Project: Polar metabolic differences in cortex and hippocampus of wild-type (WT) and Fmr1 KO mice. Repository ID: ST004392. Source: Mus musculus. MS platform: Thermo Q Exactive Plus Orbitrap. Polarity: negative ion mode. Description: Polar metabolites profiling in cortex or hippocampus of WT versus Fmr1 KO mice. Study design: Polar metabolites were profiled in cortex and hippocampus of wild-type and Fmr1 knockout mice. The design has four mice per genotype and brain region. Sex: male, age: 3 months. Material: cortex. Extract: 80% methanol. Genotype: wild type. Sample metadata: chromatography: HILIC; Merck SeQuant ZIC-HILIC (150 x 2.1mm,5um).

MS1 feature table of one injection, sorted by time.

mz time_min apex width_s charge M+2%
237.089 0.06 4.4e4 4 - -
230.104 0.06 3.1e4 4 - -
143.107 0.23 2.5e5 9 - -
92.024 0.23 1.6e5 15 - -
147.067 0.23 1.1e5 7 - -
202.073 0.23 5.7e4 10 - -
210.078 0.23 5.1e4 12 - -
190.073 0.23 3.9e4 13 - -
121.028 0.28 2.5e5 12 - -
120.056 0.30 1.9e5 15 - -
128.034 0.30 1.6e5 18 - -
105.045 0.30 1.6e5 13 - -
172.062 0.30 7.1e4 12 - -
133.059 0.30 4.7e4 7 - -
158.046 0.30 3.8e4 10 - -
184.062 0.30 3.5e4 12 - -
174.078 0.30 3.4e4 9 - -
156.056 0.30 3.3e4 13 - -
135.067 0.30 3.2e4 15 - -
191.057 0.30 3.2e4 9 - -
131.035 0.33 1.8e5 13 - -
198.078 0.33 6.2e4 13 - -
213.089 0.33 5.5e4 10 - -
146.035 0.33 4.6e4 10 - -
116.024 0.33 4.1e4 10 - -
133.040 0.33 4.1e4 13 - -
216.089 0.33 3.7e4 16 - -
121.028 0.38 2.5e5 9 - -
143.107 0.47 3.0e5 6 - -
121.051 0.47 2.2e5 16 - -
130.040 0.47 1.9e5 13 - -
82.028 0.47 1.9e5 22 - -
157.051 0.47 1.8e5 23 - -
125.034 0.47 6.9e4 16 - -
146.035 0.47 6.8e4 18 - -
89.013 0.47 3.5e4 12 - -
166.061 0.47 3.3e4 19 - -
124.050 0.50 1.2e5 18 - -
107.024 0.50 1.1e5 18 - -
177.077 0.50 6.4e4 18 - -
96.055 0.50 6.2e4 16 - -
173.046 0.50 5.6e4 29 - -
111.055 0.50 5.5e4 12 - -
165.077 0.50 4.7e4 20 - -
183.067 0.50 4.4e4 20 - -
164.082 0.50 3.8e4 18 - -
110.024 0.50 3.4e4 18 - -
94.029 0.50 3.1e4 23 - -
91.029 0.52 2.6e5 18 - -
120.056 0.52 2.1e5 12 - -
148.051 0.52 1.9e5 20 - -
134.035 0.52 1.9e5 20 - -
136.051 0.52 1.7e5 16 - -
92.024 0.52 1.6e5 7 - -
123.055 0.52 1.5e5 12 - -
150.066 0.52 1.4e5 12 - -
163.062 0.52 1.3e5 20 - -
186.078 0.52 1.3e5 23 - -
81.044 0.52 1.2e5 18 - -
162.066 0.52 1.1e5 18 - -
122.035 0.52 1.1e5 18 - -
110.035 0.52 8.8e4 18 - -
114.018 0.52 6.8e4 35 - -
95.024 0.52 6.7e4 18 - -
99.019 0.52 6.4e4 19 - -
202.073 0.52 5.7e4 18 - -
108.055 0.52 5.7e4 16 - -
134.071 0.52 5.6e4 18 - -
158.046 0.52 5.0e4 10 - -
120.019 0.52 4.0e4 15 - -
162.078 0.52 3.9e4 16 - -
201.077 0.52 3.9e4 15 - -
160.062 0.52 3.9e4 12 - -
150.030 0.52 3.8e4 20 - -
139.050 0.52 3.2e4 18 - -
138.066 0.55 7.5e4 16 - -
135.067 0.55 4.0e4 15 - -
191.093 0.55 3.1e4 22 - -
82.040 0.60 1.3e5 19 - -
164.046 0.60 4.1e4 18 - -
148.062 0.60 3.3e4 12 - -
88.039 0.62 1.8e5 23 - -
134.046 0.62 5.9e4 26 - -
131.035 0.64 2.4e5 16 - -
130.040 0.64 2.3e5 6 - -
90.008 0.64 2.1e5 58 - -
120.056 0.64 2.1e5 6 - -
118.040 0.64 1.9e5 20 - -
171.067 0.64 1.8e5 29 - -
105.045 0.64 1.7e5 20 - -
133.051 0.64 1.5e5 20 - -
150.066 0.64 1.3e5 12 - -
112.984 0.64 1.2e5 51 - -
175.062 0.64 1.1e5 16 - -
144.056 0.64 9.7e4 32 - -
146.071 0.64 8.4e4 34 - -
198.078 0.64 8.2e4 16 - -
172.062 0.64 7.8e4 16 - -
189.077 0.64 7.7e4 20 - -
225.089 0.64 6.7e4 3 - -
213.089 0.64 6.5e4 16 - -
160.051 0.64 5.4e4 16 - -
190.073 0.64 5.3e4 15 - -
119.060 0.64 5.2e4 19 - -
184.062 0.64 4.9e4 19 - -
119.024 0.64 4.9e4 20 - -
210.078 0.64 4.7e4 19 - -
133.040 0.64 4.7e4 23 - -
135.055 0.64 4.6e4 18 - -
161.082 0.64 4.4e4 23 - -
200.093 0.64 4.3e4 16 - -
212.094 0.64 4.3e4 19 - -
174.078 0.64 4.0e4 15 - -
156.056 0.64 4.0e4 18 - -
174.066 0.64 3.9e4 15 - -
214.072 0.64 3.9e4 9 - -
158.071 0.64 3.7e4 22 - -
196.062 0.64 3.6e4 18 - -
239.105 0.64 3.5e4 4 - -
200.057 0.64 3.2e4 16 - -
176.082 0.64 3.1e4 16 - -
244.906 0.64 3.1e4 19 - -
149.046 0.67 6.5e4 22 - -
187.062 0.67 6.1e4 20 - -
138.030 0.67 4.1e4 16 - -
135.030 0.67 3.3e4 15 - -
133.991 0.69 3.4e4 79 - -
137.060 0.69 3.3e4 15 - -
143.107 0.74 2.9e5 10 - -
121.028 0.74 2.6e5 29 1 -
91.029 0.81 2.2e5 9 - -
110.035 0.81 8.7e4 7 - -
108.055 0.81 6.4e4 7 - -
136.051 0.84 1.3e5 7 - -
124.050 0.84 8.6e4 6 - -
111.055 0.84 3.7e4 9 - -
91.039 0.86 3.4e4 74 - -
128.034 0.89 1.7e5 12 - -
74.989 0.89 3.1e4 23 - -
110.975 0.89 3.0e4 47 - -
116.927 0.91 1.9e5 6 - -
116.070 0.91 6.1e4 83 - -
143.107 0.94 2.7e5 9 - -
88.039 0.94 2.0e5 10 - -
121.040 0.94 1.6e5 56 - -
123.044 0.94 1.5e5 60 - -
210.078 0.94 6.0e4 6 - -
202.073 0.94 5.3e4 7 - -
160.051 0.94 4.8e4 9 - -
225.089 0.94 4.2e4 6 - -
156.056 0.94 4.0e4 6 - -
190.073 0.94 3.8e4 7 - -
158.046 0.94 3.3e4 7 - -
228.089 0.94 3.1e4 8 - -
91.029 0.96 2.5e5 12 - -
128.034 0.96 1.3e5 12 - -
162.078 0.96 3.4e4 7 - -
150.030 0.96 3.4e4 6 - -
135.067 0.99 3.0e4 6 - -
132.019 0.99 3.0e4 6 - -
121.028 1.06 2.7e5 10 - -
143.107 1.18 2.6e5 10 - -
124.050 1.18 8.0e4 12 - -
127.050 1.18 3.6e4 6 - -
121.028 1.20 2.6e5 62 - -
136.996 1.23 4.1e4 66 - -
116.927 1.30 1.5e5 10 - -
120.056 1.33 3.0e5 13 - -
131.035 1.33 2.7e5 12 - -
171.067 1.33 2.7e5 22 - -
157.051 1.33 2.4e5 13 - -
148.051 1.33 2.3e5 13 - -
121.051 1.33 2.3e5 23 - -
105.045 1.33 2.2e5 12 - -
90.008 1.33 2.2e5 9 - -
133.051 1.33 2.1e5 12 - -
118.040 1.33 2.1e5 13 - -
92.024 1.33 1.7e5 23 - -
136.051 1.33 1.7e5 22 - -
124.050 1.33 1.5e5 9 - -
186.078 1.33 1.5e5 12 - -
122.035 1.33 1.5e5 10 - -
147.067 1.33 1.4e5 13 - -
81.044 1.33 1.2e5 22 - -
175.062 1.33 1.2e5 13 - -
149.046 1.33 1.0e5 9 - -
93.008 1.33 9.7e4 23 - -
187.062 1.33 8.7e4 19 - -
95.024 1.33 7.1e4 10 - -
202.073 1.33 6.9e4 12 - -
161.082 1.33 6.5e4 9 - -
108.055 1.33 6.5e4 12 - -
134.071 1.33 6.1e4 9 - -
161.045 1.33 5.6e4 19 - -
135.066 1.33 5.3e4 7 - -
135.055 1.33 5.1e4 12 - -
191.093 1.33 4.4e4 9 - -
97.039 1.33 4.1e4 10 - -
191.057 1.33 3.5e4 9 - -
166.061 1.33 3.4e4 15 - -
113.034 1.33 3.2e4 16 - -
112.984 1.35 1.2e5 174 - -
189.077 1.37 9.5e4 17 - -
177.077 1.37 8.4e4 22 - -
213.089 1.37 7.1e4 10 - -
138.066 1.37 7.0e4 12 - -
133.040 1.37 6.2e4 10 - -
164.082 1.37 4.4e4 10 - -
184.062 1.37 4.4e4 17 - -
214.073 1.37 4.3e4 9 - -
237.089 1.37 3.8e4 16 - -
861.597 1.37 3.4e4 6 - -
393.263 1.40 1.1e5 10 - -
850.573 1.40 7.4e4 10 1 -
904.620 1.40 6.3e4 16 1 -
807.500 1.40 5.7e4 7 1 -
878.499 1.40 5.6e4 7 - -
440.761 1.40 5.2e4 7 2 -
721.504 1.40 4.6e4 9 - -
769.503 1.40 3.8e4 6 - -
820.527 1.40 3.6e4 9 - -
489.278 1.40 6.4e4 9 1 -
362.714 1.40 4.8e4 10 2 -
760.515 1.42 3.0e5 12 1 -
838.563 1.42 2.4e5 16 1 18
890.640 1.42 2.3e5 19 - -
92.727 1.42 2.1e5 10 - -
832.515 1.42 1.5e5 10 - -
404.761 1.42 1.5e5 10 2 -
862.611 1.42 1.5e5 17 1 -
833.521 1.42 1.5e5 12 - -
804.531 1.42 1.2e5 16 1 -
778.516 1.42 1.2e5 10 1 -
772.529 1.42 1.1e5 12 - -
92.839 1.42 9.6e4 9 - -
465.304 1.42 9.4e4 9 1 -
415.753 1.42 9.1e4 8 2 -
98.396 1.42 9.0e4 10 - -
881.520 1.42 7.6e4 10 - -
809.515 1.42 7.1e4 10 - -
92.726 1.42 5.3e4 10 - -
860.594 1.42 4.8e4 13 - -
98.508 1.42 4.4e4 10 - -
797.535 1.42 4.0e4 7 - -
89.618 1.42 3.7e4 7 - -
886.603 1.42 3.4e4 7 - -
392.761 1.45 2.2e5 9 - -
379.753 1.45 1.5e5 10 2 -
764.523 1.45 1.4e5 12 1 -
418.777 1.45 1.4e5 10 2 -
882.529 1.45 1.2e5 10 - -
866.555 1.45 1.1e5 13 1 -
879.609 1.45 1.1e5 19 - -
723.520 1.45 7.6e4 13 1 -
742.540 1.45 7.3e4 22 - -
661.440 1.45 6.0e4 10 1 14
564.345 1.45 4.9e4 9 1 -
123.901 1.45 4.5e4 22 - -
909.552 1.45 4.1e4 7 1 -
589.366 1.45 3.6e4 9 2 -
564.536 1.45 1.2e5 9 - -
239.060 1.47 1.5e5 24 - -
751.548 1.47 1.0e5 19 - -
738.508 1.47 9.9e4 17 1 -
868.571 1.47 8.5e4 10 1 -
773.534 1.47 7.2e4 13 - -
313.079 1.47 7.0e4 18 1 -
562.521 1.47 3.8e4 9 1 -
497.242 1.48 1.1e5 13 - -
690.905 1.48 8.2e4 13 2 -
427.322 1.48 3.3e4 20 1 -
407.784 1.48 3.2e4 19 2 -
239.105 1.48 3.1e4 17 - -
165.040 1.49 2.4e5 19 - -
134.035 1.49 2.2e5 22 - -
842.557 1.49 2.0e5 10 1 18
82.040 1.49 1.6e5 20 - -
150.066 1.49 1.6e5 28 - -
159.067 1.49 1.6e5 7 - -
722.514 1.49 1.6e5 14 - -
107.043 1.49 1.5e5 20 - -
163.062 1.49 1.5e5 9 - -
468.239 1.49 1.4e5 13 2 -
870.587 1.49 1.3e5 13 - -
162.066 1.49 1.1e5 9 - -
198.078 1.49 1.1e5 9 - -
144.056 1.49 1.1e5 9 - -
175.062 1.49 1.1e5 7 - -
146.071 1.49 8.6e4 9 - -
85.771 1.49 8.2e4 6 - -
189.077 1.49 7.9e4 6 - -
213.089 1.49 7.1e4 6 - -
173.046 1.49 7.0e4 7 - -
419.257 1.49 5.8e4 18 1 -
202.073 1.49 5.4e4 6 - -
965.518 1.49 5.3e4 7 - -
133.040 1.49 4.9e4 6 - -
816.576 1.49 4.6e4 13 - -
228.089 1.49 4.1e4 15 - -
394.771 1.49 3.9e4 5 2 -
461.735 1.49 3.9e4 14 2 -
241.084 1.49 3.0e4 7 - -
223.028 1.50 1.6e5 23 - -
565.540 1.50 4.1e4 10 - -
358.242 1.50 3.7e4 17 - -
82.028 1.52 1.8e5 28 - -
673.482 1.52 1.7e5 27 - -
374.245 1.52 1.2e5 10 1 -
802.440 1.52 1.1e5 7 2 -
700.529 1.52 9.3e4 19 1 -
716.524 1.52 9.3e4 22 1 -
776.556 1.52 7.7e4 14 - -
497.744 1.52 7.6e4 14 - -
86.023 1.52 6.8e4 23 - -
846.590 1.52 6.3e4 19 - -
726.545 1.52 5.8e4 14 - -
125.035 1.52 5.6e4 9 - -
823.588 1.52 5.6e4 9 - -
808.669 1.52 4.6e4 9 - -
752.556 1.52 4.4e4 9 - -
733.906 1.52 4.1e4 6 - -
743.544 1.52 3.8e4 10 - -
85.883 1.52 3.7e4 7 - -
81.658 1.52 3.5e4 7 - -
647.467 1.52 7.1e4 29 1 -
699.498 1.52 6.5e4 24 - -
477.226 1.52 4.7e4 14 2 -
297.047 1.52 3.8e4 20 - -
750.546 1.54 2.4e5 14 - -
101.942 1.54 1.6e5 4 - -
785.950 1.54 1.5e5 14 2 -
101.998 1.54 1.5e5 4 - -
791.591 1.54 1.1e5 36 1 -
937.478 1.54 1.0e5 7 2 -
757.918 1.54 9.9e4 10 2 -
748.931 1.54 7.2e4 9 2 -
871.592 1.54 6.6e4 12 - -
311.296 1.54 6.6e4 23 - -
758.571 1.54 5.0e4 9 - -
390.269 1.54 4.9e4 23 1 -
104.278 1.54 3.5e4 9 - -
104.334 1.54 3.5e4 10 - -
457.247 1.54 3.4e4 16 - -
483.227 1.54 3.3e4 13 2 -
674.486 1.55 8.4e4 29 1 -
481.246 1.55 5.5e4 16 - -
407.257 1.55 3.4e4 22 - -
498.246 1.55 3.3e4 16 - -
878.605 1.57 2.3e5 20 - -
266.152 1.57 1.9e5 16 - -
952.498 1.57 1.5e5 11 2 -
891.645 1.57 1.3e5 17 - -
906.636 1.57 1.2e5 22 1 -
557.301 1.57 1.2e5 19 1 -
848.605 1.57 1.1e5 12 1 -
773.941 1.57 1.1e5 14 - -
103.556 1.57 8.8e4 13 - -
744.557 1.57 5.7e4 14 - -
798.648 1.57 4.8e4 10 - -
728.560 1.57 4.4e4 12 - -
644.503 1.57 6.9e4 33 1 -
353.200 1.57 4.7e4 30 - -
625.319 1.57 3.5e4 11 1 -
510.292 1.59 7.9e4 15 - -
255.244 1.59 6.2e4 9 - -
481.750 1.59 6.0e4 17 - -
747.982 1.59 6.0e4 6 - -
812.413 1.59 5.1e4 6 - -
511.305 1.59 4.2e4 20 - -
321.211 1.59 3.9e4 17 - -
311.654 1.59 3.7e4 13 - -
342.265 1.59 3.3e4 20 - -
298.247 1.60 3.4e4 24 - -
918.559 1.61 2.9e5 10 - -
917.731 1.61 2.4e5 6 3 -
555.273 1.61 1.9e5 20 - -
958.516 1.61 1.6e5 10 2 -
531.274 1.61 1.5e5 17 - -
362.237 1.61 1.4e5 17 1 -
934.002 1.61 1.4e5 10 - -
612.655 1.61 1.4e5 11 - -
919.061 1.61 1.1e5 9 - -
610.646 1.61 1.1e5 9 3 -
946.518 1.61 1.1e5 11 - -
78.958 1.61 7.4e4 46 - -
749.495 1.61 6.2e4 6 - -
337.133 1.61 5.8e4 16 - -
521.230 1.61 5.1e4 9 - -
600.642 1.61 4.4e4 6 3 -
185.118 1.61 4.4e4 7 - -
327.233 1.61 3.8e4 23 - -
279.163 1.61 3.6e4 11 - -
294.651 1.61 3.4e4 22 - -
482.756 1.62 2.9e5 21 1 -
620.661 1.62 1.3e5 10 - -
309.174 1.62 9.2e4 17 - -
608.321 1.62 3.7e4 29 - -
307.158 1.62 3.7e4 16 - -
509.289 1.64 2.6e5 20 - -
924.485 1.64 2.5e5 10 2 -
